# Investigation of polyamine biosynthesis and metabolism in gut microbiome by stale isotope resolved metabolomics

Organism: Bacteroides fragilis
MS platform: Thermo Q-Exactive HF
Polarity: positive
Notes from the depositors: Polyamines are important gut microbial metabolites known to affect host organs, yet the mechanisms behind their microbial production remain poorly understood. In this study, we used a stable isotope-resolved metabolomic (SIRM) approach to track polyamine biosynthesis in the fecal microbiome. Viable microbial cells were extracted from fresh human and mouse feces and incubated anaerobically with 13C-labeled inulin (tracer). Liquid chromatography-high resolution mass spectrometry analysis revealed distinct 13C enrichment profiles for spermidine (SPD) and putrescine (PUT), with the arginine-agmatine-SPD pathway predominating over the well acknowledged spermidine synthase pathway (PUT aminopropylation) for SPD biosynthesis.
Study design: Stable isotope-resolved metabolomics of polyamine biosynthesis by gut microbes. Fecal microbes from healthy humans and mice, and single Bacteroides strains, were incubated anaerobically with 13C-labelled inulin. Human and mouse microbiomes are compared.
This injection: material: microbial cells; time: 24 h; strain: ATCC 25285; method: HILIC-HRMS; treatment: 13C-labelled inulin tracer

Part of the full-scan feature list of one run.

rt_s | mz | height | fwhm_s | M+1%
379 | 205.086 | 9.4e5 | 16 | -
379 | 206.095 | 9.1e5 | 17 | -
379 | 207.104 | 7.2e5 | 15 | -
379 | 300.144 | 5.4e5 | 14 | -
379 | 144.081 | 5.2e5 | 16 | -
379 | 191.082 | 4.7e5 | 18 | -
379 | 145.079 | 3.3e5 | 7 | -
379 | 205.112 | 3.3e5 | 14 | -
379 | 486.182 | 3.0e5 | 14 | -
379 | 204.106 | 2.6e5 | 26 | -
379 | 341.218 | 2.6e5 | 19 | -
379 | 411.193 | 2.5e5 | 12 | -
379 | 568.273 | 2.4e5 | 14 | -
379 | 253.113 | 2.2e5 | 7 | -
380 | 160.095 | 6.0e5 | 17 | -
380 | 130.065 | 5.9e5 | 19 | -
380 | 205.263 | 5.0e5 | 13 | -
380 | 204.929 | 3.9e5 | 10 | -
380 | 205.079 | 2.7e5 | 7 | -
381 | 126.055 | 2.2e5 | 38 | -
382 | 175.087 | 1.1e6 | 18 | -
382 | 157.076 | 1.1e6 | 18 | -
382 | 114.092 | 1.1e6 | 33 | -
382 | 172.072 | 6.8e5 | 13 | 12
382 | 132.081 | 5.4e5 | 18 | -
382 | 158.084 | 5.2e5 | 18 | -
382 | 227.079 | 5.1e5 | 13 | -
382 | 185.129 | 2.7e5 | 20 | -
382 | 155.045 | 4.2e5 | 13 | -
383 | 263.173 | 1.7e6 | 19 | 32
383 | 136.062 | 4.7e5 | 3 | -
383 | 234.087 | 2.6e5 | 20 | -
384 | 120.081 | 7.7e5 | 3 | -
384 | 202.180 | 6.1e5 | 4 | -
384 | 377.182 | 6.1e5 | 17 | 26
384 | 114.067 | 5.6e5 | 3 | -
384 | 130.050 | 4.2e5 | 2 | -
384 | 205.088 | 8.4e5 | 16 | 10
384 | 130.106 | 5.7e5 | 13 | -
384 | 333.192 | 3.4e5 | 9 | -
